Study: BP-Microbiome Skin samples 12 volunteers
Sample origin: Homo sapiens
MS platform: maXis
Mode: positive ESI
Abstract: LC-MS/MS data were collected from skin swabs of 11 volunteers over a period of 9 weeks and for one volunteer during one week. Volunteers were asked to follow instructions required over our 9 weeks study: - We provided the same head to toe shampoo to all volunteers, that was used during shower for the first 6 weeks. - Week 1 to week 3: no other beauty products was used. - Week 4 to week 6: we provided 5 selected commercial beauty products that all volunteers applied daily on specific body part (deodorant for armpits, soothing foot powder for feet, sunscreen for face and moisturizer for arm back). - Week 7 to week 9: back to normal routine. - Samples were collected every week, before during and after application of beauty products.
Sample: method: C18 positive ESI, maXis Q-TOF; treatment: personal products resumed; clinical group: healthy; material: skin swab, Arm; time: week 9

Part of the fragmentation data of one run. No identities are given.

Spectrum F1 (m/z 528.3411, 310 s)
175.0786 100
235.1589 94
209.1287 89
345.2359 89
157.1000 88
328.1765 83
467.0078 83
117.0880 82
99.0398 81
237.1599 79
325.1154 78
140.0645 76
494.1468 76
525.2319 74
133.0631 72
466.7501 71
477.3101 69
96.8716 68

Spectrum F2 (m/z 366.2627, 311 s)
348.2490 100
349.3034 54
328.1080 53
109.1041 47
149.0941 45
229.0923 44
244.9094 42
95.0508 41
331.8745 41
173.1192 40
351.2232 40
229.1284 38
307.2691 38
349.1585 37
328.1476 36
287.2352 36
199.0671 34
211.1661 34

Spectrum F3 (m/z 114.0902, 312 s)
114.0902 100
96.0808 16

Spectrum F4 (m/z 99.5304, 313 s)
88.0216 100
79.0161 32
97.0263 30
80.0159 14
97.0400 7

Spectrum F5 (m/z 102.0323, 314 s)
97.0284 100
88.0243 33
100.0335 33
79.0179 30

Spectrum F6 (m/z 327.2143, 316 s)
294.2763 100
179.1425 58
136.9204 54
121.1059 51
266.0353 50
195.0266 49
98.9846 48
242.0776 48
327.2115 48
301.9438 47
139.0407 43
211.2068 42
96.0595 41
110.1032 40
311.1778 39
126.1252 38
191.0274 38
312.2869 38

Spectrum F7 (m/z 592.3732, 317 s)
245.1345 100
415.2361 88
388.2289 76
399.2302 70
189.1087 66
387.2392 66
295.2793 60
247.2047 54
171.0995 54
183.0939 49
227.1618 49
384.9807 49
165.0872 48
229.1376 48
160.0817 46
83.0495 46
125.0942 46
463.1282 46

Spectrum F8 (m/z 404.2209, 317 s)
387.1994 100
331.1412 78
331.1207 71
387.2307 61
171.0669 57
110.8785 56
127.8816 52
175.0119 52
257.1389 46
142.9995 44
335.8668 44
296.9761 43
231.0736 42
331.1284 41
92.9768 40
222.8113 37
337.1139 37
396.1894 37

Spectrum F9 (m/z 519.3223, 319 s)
519.3250 100
334.1421 61
360.1917 54
85.0396 54
423.2507 53
295.1974 51
516.5077 48
359.1851 46
111.0795 46
457.1072 46
418.9998 45
499.3132 44
505.3683 44
239.0865 43
450.1761 43
189.0569 42
470.4082 41
375.0562 40

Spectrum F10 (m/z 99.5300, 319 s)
97.0316 100
81.9445 47
87.0014 44
88.0224 39
79.0215 29

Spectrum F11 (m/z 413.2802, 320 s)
119.0834 100
159.1199 31
107.0841 30
143.1066 29
135.1189 27
370.1906 26
211.1375 26
251.1746 26
369.1471 26
112.0896 25
209.1462 25
298.2727 25
303.1367 25
192.1859 24
335.1350 24
296.9523 23
318.1813 22
135.0773 21

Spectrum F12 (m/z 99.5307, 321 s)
97.0263 100
89.0024 36
79.0179 27

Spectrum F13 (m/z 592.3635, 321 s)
393.3049 100
437.1971 56
221.1379 54
110.0406 53
586.3126 50
521.3350 46
410.8927 46
204.0883 44
183.0993 43
169.0759 40
448.9747 40
177.1047 39
525.2642 39
336.1911 38
301.1566 37
377.2462 37
439.2804 37
163.0762 36

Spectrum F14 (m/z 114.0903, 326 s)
114.0933 100
82.5375 45
91.5428 34
101.5283 25
101.5424 12
96.1081 3

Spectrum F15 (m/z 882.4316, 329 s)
865.4124 100
882.4307 77
866.4080 44
217.1073 39
433.2074 35
173.0821 34
218.1064 29
345.1534 29
389.1775 25
649.3248 23
131.8437 20
697.7497 19
303.1988 19
822.4116 18
391.1839 18
595.2951 18
289.1016 17
547.3470 17

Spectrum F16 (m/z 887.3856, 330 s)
887.3901 100
266.1160 11
229.0772 10
523.2336 10
571.3328 10
327.2263 10
143.1136 9
654.3875 9
883.4500 9
426.2616 9
296.9622 9
255.1724 8
565.8293 8
834.8530 8
120.0841 8
221.0757 8
619.3827 8
802.9460 8

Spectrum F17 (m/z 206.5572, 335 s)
105.0341 100
179.0051 57
197.0070 49
195.0495 32
204.0546 30
160.9871 28
202.0120 25
77.0388 24
200.9792 22
115.9636 18

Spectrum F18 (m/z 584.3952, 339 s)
284.1883 100
161.0945 52
549.3399 52
91.0547 44
293.1756 42
301.2148 40
83.0622 40
330.2464 40
539.2202 40
475.2628 38
286.1786 38
509.3161 38
101.0602 37
230.1499 36
399.2463 36
173.1247 36
287.0335 36
353.1936 36

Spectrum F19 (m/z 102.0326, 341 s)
88.0217 100
97.0274 51
79.0179 42

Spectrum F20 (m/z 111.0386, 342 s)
88.0188 100
111.0376 82
82.0218 74
109.0357 23
97.0263 19

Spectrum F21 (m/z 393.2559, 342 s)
156.0750 100
156.1075 74
169.1172 65
157.0826 64
169.0681 61
356.2936 58
187.0260 56
197.1982 56
121.0993 55
343.6975 55
140.0622 52
172.9389 52
218.8028 52
198.1791 51
291.2486 51
115.1259 49
318.1775 49
336.1838 49

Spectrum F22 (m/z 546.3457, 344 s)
546.3525 100
524.7222 65
335.1968 51
390.2449 50
81.0668 48
473.7990 48
181.1516 48
303.1540 48
266.2622 47
509.3357 46
185.0872 45
281.1630 45
530.3337 44
227.1258 43
345.0774 42
467.8119 42
491.3450 41
127.0713 40

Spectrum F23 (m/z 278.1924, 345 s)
192.0894 100
145.0968 73
189.0733 64
133.0953 63
251.1367 63
149.0190 61
179.0892 53
212.8712 47
242.2012 47
261.1455 47
221.1498 45
177.1233 43
112.9669 41
172.1112 41
262.1842 33
95.0819 32
255.0297 16
157.0727 6

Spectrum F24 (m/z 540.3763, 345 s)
123.0850 100
496.0846 68
139.0805 65
324.2344 65
345.2435 60
75.0453 57
457.2688 53
193.0991 51
493.2592 51
145.0944 50
283.1531 50
147.1104 49
507.3366 49
127.0780 48
382.2241 47
538.4078 47
487.4573 46
125.0935 45

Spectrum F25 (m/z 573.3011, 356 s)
313.2721 100
537.2733 88
121.0424 46
95.0865 43
523.8115 40
133.0585 39
322.2220 38
571.3282 38
273.1407 38
314.2763 38
137.0552 37
269.1862 37
97.0995 36
125.0922 36
357.1694 36
133.0883 36
386.2766 35
99.0636 35

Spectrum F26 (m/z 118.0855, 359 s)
118.0858 100
114.3593 3

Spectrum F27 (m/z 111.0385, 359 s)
88.0205 100
89.0249 83
96.0088 81
99.0082 65

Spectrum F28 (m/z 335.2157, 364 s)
86.0490 100
254.2018 100
150.0644 95
151.1158 92
241.0609 89
277.1307 89
141.1513 86
295.2247 81
149.0578 80
205.1177 78
191.0163 70
319.1961 69
240.7462 66
317.1819 61
253.2265 58
277.1903 55
147.9580 42
181.0606 25

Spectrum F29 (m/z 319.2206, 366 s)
213.0221 100
299.3138 86
267.2298 78
187.0940 77
179.0786 71
272.2086 71
301.2463 68
253.2170 66
280.0840 65
112.9774 63
298.2966 57
317.2917 51
282.2473 45
291.8868 45
233.0329 38
118.0754 9
164.8172 9
289.8762 9

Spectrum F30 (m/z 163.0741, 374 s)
105.0310 100
144.9915 58
105.0539 57
145.0897 44
121.0993 25
75.9088 4

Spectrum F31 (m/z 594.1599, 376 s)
577.1304 100
385.0897 35
578.1342 25
295.2520 24
175.0393 23
136.0494 22
164.1187 20
193.0494 20
354.2103 20
444.1982 19
365.1326 19
591.3713 18
342.2139 17
503.6671 17
323.2614 17
187.1130 17
331.2884 16
359.0833 16

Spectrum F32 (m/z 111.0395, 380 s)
99.5312 100
90.5261 49
98.5109 47
81.5220 43
99.0122 43
100.5113 41

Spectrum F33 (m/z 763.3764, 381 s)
421.2345 100
321.1423 65
365.1378 58
241.1840 41
761.3973 36
725.3086 35
164.0777 34
283.2263 34
255.1151 32
358.1605 31
143.1063 30
435.2392 30
150.0325 30
249.1052 30
507.3089 30
169.0860 29
674.1896 29
708.4070 29

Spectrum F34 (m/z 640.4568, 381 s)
312.2219 100
637.3514 78
365.1367 74
349.1805 68
165.0800 61
382.2468 54
365.2342 43
181.1004 42
241.0297 42
314.2285 42
634.4389 42
285.1667 41
542.3118 41
439.1339 40
519.3163 39
339.1549 37
369.1655 37
255.1277 37

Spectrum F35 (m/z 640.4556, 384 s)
312.2172 100
339.1627 68
493.2987 52
200.1035 48
129.0532 45
437.2119 42
283.2266 40
340.1061 40
207.1355 40
622.3749 39
259.1670 38
469.1411 38
421.1794 38
189.0513 37
407.3782 37
133.0792 36
138.1349 35
217.1532 34

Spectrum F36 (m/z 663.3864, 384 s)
365.1370 100
661.3604 43
350.1772 41
660.4349 38
366.1447 34
375.7841 32
355.2286 30
155.0948 29
224.1337 29
174.9761 28
227.1437 28
199.0980 28
248.0492 27
339.1542 27
351.1451 26
425.6956 26
318.3015 26
278.1277 25

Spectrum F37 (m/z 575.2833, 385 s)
575.2822 100
471.3201 12
571.8844 11
151.1133 11
495.3407 10
455.3335 9
335.1274 8
373.1720 8
572.3646 8
140.0692 8
317.2632 8
209.1172 8
307.2239 8
557.3217 8
397.1117 7
109.1001 7
435.1940 7
338.2864 7

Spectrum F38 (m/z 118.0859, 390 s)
118.0859 100
107.8680 5

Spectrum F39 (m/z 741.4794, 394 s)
644.4899 100
649.4592 64
483.3601 58
221.1389 56
169.1984 52
337.0946 48
363.3147 48
239.1786 44
257.2472 43
223.1675 39
387.2736 38
645.4967 38
659.5494 38
484.3545 37
246.1493 36
133.0875 33
385.1951 33
624.2957 33

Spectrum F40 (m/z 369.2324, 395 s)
107.0707 100
315.2304 42
335.1784 40
227.1288 38
177.1417 36
340.6819 36
127.0735 35
186.0837 33
112.0853 33
115.0875 33
252.9860 32
327.1941 29
324.3273 29
303.9157 27
367.2450 27
85.0982 25
367.1443 25
349.1847 25

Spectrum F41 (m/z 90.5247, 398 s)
88.0223 100
79.0188 66
90.5223 6

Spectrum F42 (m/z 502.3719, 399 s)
502.3677 100
485.3439 76
89.0755 66
342.2209 60
467.3170 60
247.2139 56
359.2714 56
124.0772 54
89.0623 50
98.0924 49
198.7923 49
359.1960 49
133.0861 48
317.0117 47
102.0658 46
314.1512 46
337.2414 45
451.2085 44

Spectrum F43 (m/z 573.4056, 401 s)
385.1715 100
573.4092 79
89.0592 78
564.8820 65
483.3004 51
106.0996 49
151.1108 45
177.1105 45
571.4680 45
99.1190 44
410.2519 43
318.7023 40
550.1315 40
367.7843 40
95.0779 39
133.0823 39
251.0828 39
283.1662 38

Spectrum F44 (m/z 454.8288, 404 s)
133.0838 100
89.0584 78
155.0971 71
350.3361 54
287.1745 46
140.0692 41
301.2782 39
307.2377 39
111.0731 39
212.1378 39
340.2196 39
102.0638 38
177.1104 38
421.2518 38
362.2287 37
409.1132 37
223.1496 36
437.2430 36

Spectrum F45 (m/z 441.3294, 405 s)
432.8185 100
89.0596 89
243.1529 79
133.0853 63
340.2073 62
199.1260 59
433.8197 48
166.0875 43
351.2012 41
257.2461 40
175.0997 35
314.2535 33
232.1218 32
276.1606 32
124.0928 31
188.1040 31
97.1027 29
117.0907 29

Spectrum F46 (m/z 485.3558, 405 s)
477.3347 100
283.1707 78
392.7542 65
243.1538 54
476.8349 53
217.1415 51
355.2510 50
187.1183 49
335.7537 49
85.1037 48
384.7440 48
469.3694 47
221.1422 46
477.8358 46
89.0624 46
133.0828 44
157.1050 43
384.2398 43

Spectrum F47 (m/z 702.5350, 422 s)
702.5389 100
133.0867 33
685.5078 21
293.2704 18
113.1358 16
89.0604 14
175.1022 14
242.0060 13
267.2034 13
177.1125 13
311.2930 13
700.5560 13
117.1009 13
431.3206 13
691.9638 13
698.9836 13
447.2572 13
134.0924 12

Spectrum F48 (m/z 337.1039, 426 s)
337.1036 100
95.0837 50
82.0758 48
83.0838 47
139.0804 47
315.1809 43
321.2200 41
254.1382 40
321.3126 40
278.0414 37
125.1268 34
318.2837 33
151.0717 31
318.2270 31
335.2147 31
130.9981 28
319.2797 28
201.1594 25

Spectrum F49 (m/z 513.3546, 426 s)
513.3588 100
495.3875 38
190.1352 37
439.1843 36
511.3725 34
76.0509 32
175.1394 32
273.1702 31
177.0861 28
481.3490 28
493.3737 28
287.1914 27
213.1786 26
203.1039 25
329.2036 25
233.1784 24
480.3376 24
511.3022 24

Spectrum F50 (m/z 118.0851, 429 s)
118.0860 100
100.0235 16

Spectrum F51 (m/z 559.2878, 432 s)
559.2891 100
465.3424 10
527.3389 9
506.5664 8
439.3411 8
223.0249 8
319.1852 7
403.1840 7
557.3652 7
105.0682 7
237.1109 6
349.1846 6
215.1411 6
149.1379 6
233.1967 6
119.0863 6
131.0738 6
165.1261 6

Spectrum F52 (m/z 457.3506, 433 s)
457.3498 100
113.0978 32
300.0362 28
159.1122 26
171.1027 26
127.0735 24
132.0994 24
187.1455 24
455.1624 24
125.1269 24
125.0957 22
147.1200 22
163.0786 22
421.3018 22
398.1993 22
398.2574 21
121.0971 21
285.2711 20

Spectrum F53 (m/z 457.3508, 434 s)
457.3501 100
421.3587 36
397.2114 35
231.2094 33
350.2254 32
246.1460 31
191.1783 30
397.2977 30
292.0020 30
352.3687 27
409.3545 27
239.1478 26
147.1079 26
109.1124 25
382.3131 25
229.1946 24
429.2095 24
399.1945 22

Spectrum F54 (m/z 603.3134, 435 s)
603.3133 100
483.3647 19
281.1627 12
523.3608 11
81.0739 10
330.7311 10
209.1315 8
90.9768 8
275.0132 8
404.8621 8
155.0956 8
594.3735 7
445.3004 7
549.3531 7
600.3498 7
373.6712 7
601.2074 7
239.0863 7

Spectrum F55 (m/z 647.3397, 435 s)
647.3394 100
645.3829 13
527.3979 9
453.3742 9
281.1160 8
176.1113 8
511.2931 8
128.9583 8
173.0773 7
399.2338 7
427.3212 7
645.2304 7
230.1255 7
567.3768 7
117.0880 7
193.1735 7
543.3867 7
237.0649 7

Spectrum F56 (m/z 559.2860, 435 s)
559.2938 100
147.1151 39
492.2968 33
255.2359 30
271.0518 30
183.0964 27
149.1354 26
205.1488 26
158.1682 25
263.2311 25
89.0589 24
439.3509 24
175.1470 23
509.3351 23
163.1471 23
203.1860 21
541.4884 21
557.3787 21

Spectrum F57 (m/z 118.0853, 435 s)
118.0861 100
117.9025 35
118.0278 29

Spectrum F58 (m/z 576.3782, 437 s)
496.4158 100
450.3024 38
117.0837 33
221.1408 32
331.1978 28
111.0480 26
177.1153 26
133.0998 25
295.6962 25
385.1718 24
452.1140 24
480.3982 23
218.9145 23
324.2557 23
255.0233 22
123.0409 21
245.1180 21
291.1603 21

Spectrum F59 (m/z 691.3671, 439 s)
691.3666 100
444.0220 12
574.2162 12
284.1373 12
441.2281 12
533.4694 11
329.3083 10
611.4754 10
249.0616 10
253.2137 10
199.0475 10
679.8958 10
283.2801 9
337.1075 9
460.3173 9
671.0917 9
239.0914 9
527.3983 9

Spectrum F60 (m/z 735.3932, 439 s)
735.3915 100
635.4570 26
655.4978 18
616.4498 14
305.2133 13
378.3472 13
331.1471 13
733.5159 13
731.5413 12
437.2617 12
115.1110 12
375.2832 12
603.1101 12
615.4806 12
701.4882 12
733.1229 12
324.0159 11
284.1038 11
